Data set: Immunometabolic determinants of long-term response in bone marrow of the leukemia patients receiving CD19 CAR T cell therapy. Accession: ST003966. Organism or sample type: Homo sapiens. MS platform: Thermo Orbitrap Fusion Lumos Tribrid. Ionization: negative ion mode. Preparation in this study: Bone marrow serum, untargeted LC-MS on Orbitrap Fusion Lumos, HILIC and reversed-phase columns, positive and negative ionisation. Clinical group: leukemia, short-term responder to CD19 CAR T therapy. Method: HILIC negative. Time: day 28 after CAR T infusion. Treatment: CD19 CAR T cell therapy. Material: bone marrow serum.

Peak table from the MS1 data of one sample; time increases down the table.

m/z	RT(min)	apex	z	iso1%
455.3380	1.42	2.4e5	-	-
553.4114	1.42	2.2e5	-	-
465.3221	1.42	2.1e5	-	-
607.4588	1.42	2.1e5	-	-
561.4157	1.42	1.8e5	-	-
229.1810	1.42	1.6e5	-	-
381.2649	1.42	1.6e5	-	-
379.2495	1.42	1.5e5	-	-
503.3385	1.42	1.5e5	-	-
495.3697	1.42	1.4e5	-	-
257.2123	1.42	1.4e5	-	-
547.3667	1.42	1.3e5	-	-
197.1183	1.42	1.2e5	-	-
169.0407	1.42	1.2e5	-	-
179.0712	1.42	1.1e5	-	-
156.0125	1.43	1.3e6	-	-
215.1652	1.43	1.0e6	-	-
213.1496	1.43	1.0e6	-	-
479.3381	1.43	9.9e5	1	27
425.2009	1.43	7.5e5	1	27
323.2229	1.43	7.5e5	1	24
401.2006	1.43	5.9e5	1	22
167.0350	1.43	5.2e5	-	-
329.2335	1.43	4.5e5	-	-
335.2230	1.43	4.5e5	-	-
477.3226	1.43	3.8e5	-	-
223.1341	1.43	3.5e5	-	-
180.1030	1.43	3.0e5	-	-
331.0356	1.43	2.9e5	-	-
257.1759	1.43	2.9e5	-	-
201.1496	1.43	2.8e5	-	-
199.0976	1.43	2.7e5	-	-
405.2650	1.43	2.6e5	-	-
375.2542	1.43	2.5e5	-	-
265.1808	1.43	1.8e5	-	-
549.3806	1.43	1.7e5	-	-
173.0720	1.43	1.7e5	-	-
209.1183	1.43	1.6e5	-	-
389.1612	1.43	1.5e5	-	-
287.2229	1.43	1.4e5	-	-
312.0463	1.43	1.3e5	-	-
188.0717	1.44	9.6e5	-	-
283.1088	1.44	8.8e5	-	-
160.0404	1.44	5.5e5	-	-
163.0765	1.44	5.0e5	-	-
447.3120	1.44	3.0e5	-	-
249.1133	1.44	2.6e5	-	-
243.1601	1.44	2.2e5	-	-
237.1497	1.44	1.7e5	-	-
449.2914	1.44	1.4e5	-	-
265.2172	1.44	1.2e5	-	-
85.0295	1.45	8.0e5	-	-
205.0353	1.45	6.8e5	-	-
449.1315	1.45	3.3e5	-	-
225.5613	1.45	2.2e5	-	-
507.2238	1.45	2.0e5	-	-
373.0461	1.46	6.8e5	1	13
343.2492	1.46	1.6e5	-	-
225.0649	1.46	1.5e5	-	-
351.1637	1.46	1.4e5	-	-
266.0241	1.46	8.0e4	-	-
498.3077	1.46	7.7e4	-	-
427.2163	1.46	8.5e5	1	21
457.3540	1.46	7.3e5	1	28
266.5506	1.46	1.7e5	-	-
290.9689	1.47	5.1e5	-	-
227.1289	1.47	4.3e5	-	-
413.1643	1.47	4.0e5	-	-
265.0748	1.47	3.6e5	-	-
401.3428	1.47	1.7e5	-	-
211.0975	1.47	1.6e5	-	-
395.1536	1.47	1.5e5	-	-
320.2678	1.47	1.4e5	-	-
520.3495	1.47	1.2e5	-	-
558.3255	1.47	1.2e5	-	-
201.9061	1.47	1.1e5	-	-
447.2757	1.47	8.5e4	-	-
146.9660	1.48	1.4e6	-	-
387.2543	1.48	7.6e5	1	25
213.0438	1.48	3.3e5	-	-
583.3373	1.48	3.1e5	-	-
393.2920	1.48	2.1e5	-	-
143.9914	1.48	1.4e5	-	-
427.3586	1.48	1.2e5	-	-
605.3222	1.48	1.2e5	-	-
585.3528	1.49	3.4e5	1	36
399.3271	1.50	7.8e5	1	28
516.3181	1.50	1.4e5	-	-
375.3269	1.50	1.2e5	-	-
162.9138	1.50	1.1e5	-	-
564.4354	1.50	7.8e4	-	-
557.3212	1.51	4.2e5	-	-
180.0545	1.51	2.5e5	-	-
114.0196	1.51	2.4e5	-	-
581.3217	1.51	2.1e5	-	-
126.9972	1.51	1.7e5	-	-
205.9846	1.51	1.6e5	-	-
373.3114	1.51	1.4e5	-	-
289.9589	1.52	1.2e5	-	-
206.9770	1.52	1.1e5	-	-
267.2329	1.52	9.0e4	-	-
309.2073	1.53	1.2e6	1	18
200.0564	1.53	1.6e5	-	-
235.9718	1.53	1.5e5	-	-
140.0353	1.53	9.8e4	-	-
497.3487	1.53	8.7e4	-	-
214.0333	1.54	3.6e5	-	-
551.3958	1.54	2.2e5	-	-
521.3851	1.54	1.9e5	1	45
299.1417	1.54	1.9e5	-	-
347.2227	1.54	1.6e5	-	-
443.1748	1.54	1.4e5	-	-
269.1391	1.54	1.2e5	-	-
394.0563	1.54	1.1e5	-	-
357.2649	1.54	8.8e4	-	-
569.4788	1.54	8.3e4	-	-
584.3413	1.54	8.3e4	-	-
453.3226	1.54	1.2e6	1	27
345.2801	1.54	6.8e5	1	27
285.2072	1.54	6.5e5	1	22
273.1456	1.54	2.4e5	-	-
224.0681	1.54	1.5e5	-	-
375.1451	1.54	1.3e5	-	-
397.3114	1.54	1.0e5	-	-
495.3329	1.54	7.7e4	-	-
245.0671	1.55	7.7e5	2	27
319.2644	1.55	6.1e5	-	-
217.0618	1.55	2.8e5	-	-
169.0870	1.55	2.2e5	-	-
417.2651	1.55	1.6e5	-	-
519.3696	1.55	1.4e5	-	-
232.9755	1.55	1.0e5	-	-
323.1866	1.55	7.6e4	-	-
408.2842	1.55	7.5e4	-	-
173.1183	1.56	7.5e5	1	10
180.1030	1.56	4.0e5	-	-
195.0448	1.56	1.6e5	-	-
237.9697	1.56	1.5e5	-	-
283.1915	1.57	5.7e5	1	15
229.0578	1.57	5.6e5	-	-
191.0198	1.57	3.2e5	-	-
321.2075	1.57	1.2e5	-	-
445.2965	1.58	3.9e5	1	34
353.2335	1.58	1.8e5	-	-
241.0728	1.58	1.8e5	-	-
355.2492	1.58	1.6e5	-	-
169.0176	1.58	1.5e5	-	-
401.0880	1.58	1.2e5	-	-
239.0806	1.58	1.1e5	-	-
94.9950	1.58	9.6e4	-	-
347.1864	1.58	8.4e4	-	-
220.0810	1.58	8.2e4	-	-
167.0349	1.59	5.9e5	-	-
361.2023	1.59	3.1e5	-	-
177.0768	1.59	1.3e5	-	-
183.0663	1.59	1.3e5	-	-
417.3381	1.59	1.1e5	-	-
282.9790	1.59	1.0e5	-	-
537.2513	1.59	9.6e4	-	-
197.0819	1.59	7.9e4	-	-
449.3278	1.60	1.3e6	1	29
135.0451	1.60	1.0e6	1	8
487.2737	1.60	6.0e5	1	29
151.0401	1.60	5.9e5	-	-
107.0502	1.60	5.2e5	-	-
237.0981	1.60	5.1e5	-	-
521.3489	1.60	4.4e5	1	29
207.0662	1.60	4.1e5	-	-
228.1605	1.60	3.8e5	-	-
295.1915	1.60	3.6e5	1	20
112.0153	1.60	3.2e5	-	-
271.1915	1.60	2.6e5	-	-
509.3475	1.60	2.5e5	-	-
222.9919	1.60	2.2e5	-	-
469.2269	1.60	2.2e5	-	-
171.0775	1.60	1.7e5	-	-
154.0986	1.60	1.6e5	-	-
267.0909	1.60	1.5e5	-	-
209.1183	1.60	1.1e5	-	-
177.0404	1.60	8.7e4	-	-
157.0870	1.61	1.4e6	1	8
387.1850	1.61	5.0e5	1	25
473.2884	1.61	3.4e5	-	-
297.2072	1.61	3.0e5	-	-
307.1916	1.61	2.9e5	-	-
515.3051	1.61	2.2e5	-	-
232.5609	1.61	1.5e5	-	-
191.0714	1.61	1.5e5	-	-
427.2626	1.61	1.3e5	-	-
511.3095	1.61	1.2e5	-	-
271.9630	1.61	1.2e5	-	-
506.3573	1.61	1.2e5	-	-
471.7283	1.61	1.2e5	-	-
543.3308	1.61	1.1e5	-	-
214.0873	1.61	1.1e5	-	-
231.0515	1.61	1.1e5	-	-
331.2646	1.61	8.1e4	-	-
215.1288	1.61	8.0e4	-	-
225.0597	1.61	8.5e5	-	-
225.0697	1.61	7.3e5	2	25
307.1301	1.61	1.6e5	-	-
761.5819	1.61	1.4e5	-	-
265.0633	1.61	1.4e5	-	-
393.1558	1.61	1.1e5	-	-
477.1625	1.61	1.0e5	-	-
239.0754	1.62	4.8e5	2	37
155.0714	1.62	4.4e5	-	-
139.0149	1.62	1.4e5	-	-
300.0844	1.62	1.4e5	-	-
379.2497	1.62	1.2e5	-	-
343.0858	1.62	7.5e4	-	-
341.9662	1.63	2.6e5	-	-
284.2231	1.63	9.2e4	-	-
166.0510	1.63	8.4e4	-	-
182.0320	1.63	8.0e4	-	-
165.0557	1.63	7.4e4	-	-
423.2393	1.64	2.9e5	1	23
220.9762	1.64	2.3e5	-	-
377.2700	1.64	2.2e5	-	-
221.0820	1.64	2.0e5	-	-
192.0667	1.64	1.5e5	-	-
363.2180	1.64	1.4e5	-	-
292.1919	1.64	9.9e4	-	-
343.2645	1.64	8.1e4	-	-
288.0042	1.64	8.0e4	-	-
173.0204	1.65	2.1e5	-	-
485.7438	1.65	1.2e5	-	-
181.0870	1.65	7.4e4	-	-
263.0231	1.66	6.9e5	-	-
172.0880	1.66	6.6e5	-	-
508.3411	1.66	2.7e5	-	-
145.0142	1.66	9.0e4	-	-
469.3539	1.66	7.8e4	-	-
256.0592	1.67	2.5e5	-	-
528.3101	1.67	8.9e4	-	-
186.0771	1.67	8.6e4	-	-
216.0778	1.68	5.5e5	1	13
143.0714	1.69	4.1e5	-	-
161.0455	1.69	1.6e5	-	-
253.1347	1.69	1.5e5	-	-
604.3625	1.69	9.4e4	-	-
326.1012	1.69	8.5e4	-	-
141.0196	1.69	8.1e4	-	-
264.0263	1.69	7.3e4	-	-
195.0663	1.70	7.3e5	1	12
221.0668	1.70	8.3e4	-	-
155.0018	1.71	1.1e6	-	-
239.5871	1.71	9.1e4	-	-
279.1600	1.71	8.3e4	-	-
445.1906	1.72	2.5e5	-	-
83.0251	1.72	2.1e5	-	-
507.2240	1.72	2.1e5	-	-
152.0353	1.72	7.9e4	-	-
186.1216	1.73	8.9e4	-	-
134.0472	1.73	7.4e4	-	-
285.8879	1.75	1.2e5	-	-
424.0437	1.75	1.2e5	-	-
141.0557	1.75	8.1e4	-	-
275.0231	1.75	8.0e4	-	-
122.0247	1.75	7.9e4	-	-
139.0765	1.76	1.7e5	-	-
132.0454	1.76	1.0e5	-	-
156.0649	1.76	7.9e4	-	-
257.1759	1.77	5.8e5	-	-
198.0230	1.77	4.7e5	1	16
389.2335	1.77	2.2e5	-	-
281.1758	1.77	2.0e5	-	-
184.0438	1.77	1.4e5	-	-
271.0936	1.77	1.3e5	-	-
214.1448	1.77	1.3e5	-	-
427.9865	1.77	1.2e5	-	-
144.0501	1.77	8.9e4	-	-
466.3622	1.77	7.7e4	-	-
346.0271	1.78	7.6e4	-	-
145.0489	1.78	4.1e5	-	-
235.0613	1.78	1.3e5	-	-
155.0615	1.79	6.2e5	-	-
125.0356	1.79	5.4e5	-	-
115.9207	1.79	1.0e5	-	-
345.1709	1.79	8.1e4	-	-
327.2179	1.79	7.8e4	-	-
269.1758	1.80	2.0e5	-	-
353.2700	1.80	1.1e5	-	-
759.5670	1.80	9.6e4	-	-
530.3025	1.80	9.5e4	-	-
157.1234	1.80	8.1e4	-	-
319.1916	1.81	8.3e5	1	20
239.0854	1.81	3.1e5	-	-
136.9912	1.82	1.2e5	-	-
305.1759	1.82	9.9e4	-	-
258.1791	1.82	9.3e4	-	-
183.0524	1.82	8.3e4	-	-
331.0607	1.83	9.0e5	1	17
163.0401	1.83	2.7e5	-	-
181.0507	1.83	2.3e5	-	-
394.0562	1.83	1.2e5	-	-
461.1240	1.83	1.2e5	-	-
130.0618	1.83	8.5e4	-	-
268.9973	1.84	2.6e5	-	-
216.8537	1.84	1.8e5	-	-
367.0373	1.84	9.7e4	-	-
351.2542	1.85	1.6e5	-	-
95.9523	1.85	1.4e5	-	-
248.9603	1.85	8.5e4	-	-
114.9341	1.86	7.8e5	-	-
118.9268	1.86	4.7e5	-	-
160.9373	1.86	3.6e5	-	-
132.9234	1.86	1.1e5	-	-
151.0513	1.87	5.9e5	-	-
112.9550	1.88	8.0e4	-	-
178.2968	1.89	2.2e5	-	-
174.9340	1.89	1.7e5	-	-
153.0193	1.89	1.4e5	-	-
317.0992	1.89	8.2e4	-	-
211.0724	1.90	3.4e5	-	-
158.9467	1.91	1.3e5	-	-
168.0567	1.91	9.5e4	-	-
463.3070	1.92	2.6e5	-	-
327.2542	1.92	2.1e5	-	-
223.0976	1.92	1.6e5	-	-
211.0472	1.92	1.5e5	-	-
400.2494	1.92	8.6e4	-	-
258.8643	1.92	7.4e4	-	-
159.1027	1.93	8.2e5	1	10
231.0515	1.93	1.2e5	-	-
116.9350	1.93	7.5e4	-	-
387.1412	1.93	7.4e4	-	-
255.1602	1.95	3.2e5	-	-
160.9373	1.96	3.0e5	-	-
158.9430	1.96	2.0e5	-	-
179.1442	1.96	1.3e5	-	-
464.3115	1.96	1.1e5	-	-
341.2335	1.96	8.6e4	-	-
194.9058	1.97	3.1e5	-	-
648.3895	1.97	1.5e5	1	40
367.2490	1.97	1.1e5	-	-
259.1915	1.97	1.0e5	-	-
367.0491	1.97	9.9e4	-	-
363.2179	1.97	8.5e4	-	-
164.0353	1.98	1.8e5	-	-
299.0167	1.98	1.7e5	-	-
131.0624	1.98	1.2e5	-	-
370.2318	1.98	1.0e5	-	-
223.1340	1.99	1.2e6	1	15
219.0775	1.99	6.0e5	-	-
243.1602	1.99	3.0e5	-	-
279.0986	1.99	2.9e5	-	-
148.9732	1.99	1.9e5	-	-
652.4206	1.99	1.9e5	1	41
257.0779	1.99	1.8e5	-	-
147.0299	1.99	1.6e5	-	-
268.9735	1.99	1.1e5	-	-
241.0751	1.99	7.8e4	-	-
288.0186	1.99	7.3e4	-	-
419.1692	1.99	1.5e5	-	-
187.0513	1.99	1.1e5	-	-
218.9969	2.01	2.6e5	-	-
389.0914	2.01	2.2e5	-	-
298.0151	2.01	1.1e6	-	-
289.1058	2.01	1.7e5	-	-
99.0451	2.01	8.6e4	-	-
171.0564	2.03	4.7e5	-	-
624.3894	2.03	3.8e5	-	-
207.0510	2.03	1.4e5	-	-
360.2546	2.03	1.1e5	-	-
211.0588	2.03	8.8e5	1	11
111.0200	2.03	6.0e5	-	-
101.0608	2.03	5.4e5	-	-
173.0443	2.03	7.6e4	-	-
369.2284	2.04	3.5e5	-	-
187.0144	2.04	1.5e5	-	-
277.0929	2.04	7.4e4	-	-
228.9809	2.05	2.0e5	-	-
625.3929	2.05	1.2e5	-	-
297.0747	2.05	1.1e5	-	-
261.1344	2.05	9.2e4	-	-
265.0304	2.05	7.6e4	-	-
129.0613	2.06	7.0e5	-	-
85.0659	2.06	1.6e5	-	-
181.0541	2.06	1.0e5	-	-
97.0295	2.06	9.8e4	-	-
134.0472	2.06	8.4e4	-	-
650.4048	2.07	1.4e5	1	37
216.0336	2.07	1.2e5	-	-
199.1089	2.07	9.9e4	-	-
172.0404	2.08	6.2e5	-	-
307.1036	2.08	4.2e5	1	16
129.0645	2.08	1.9e5	-	-
133.0505	2.08	1.1e5	-	-
300.0846	2.08	8.8e4	-	-
149.9447	2.09	7.9e4	-	-
129.0689	2.10	9.3e4	-	-
288.0025	2.11	1.6e5	-	-
267.0850	2.12	3.2e5	-	-
123.9020	2.12	1.3e5	-	-
290.1762	2.12	1.0e5	-	-
247.0823	2.13	2.7e5	-	-
207.0873	2.15	1.0e5	-	-
338.2702	2.18	2.0e5	1	29
274.0245	2.18	1.5e5	-	-
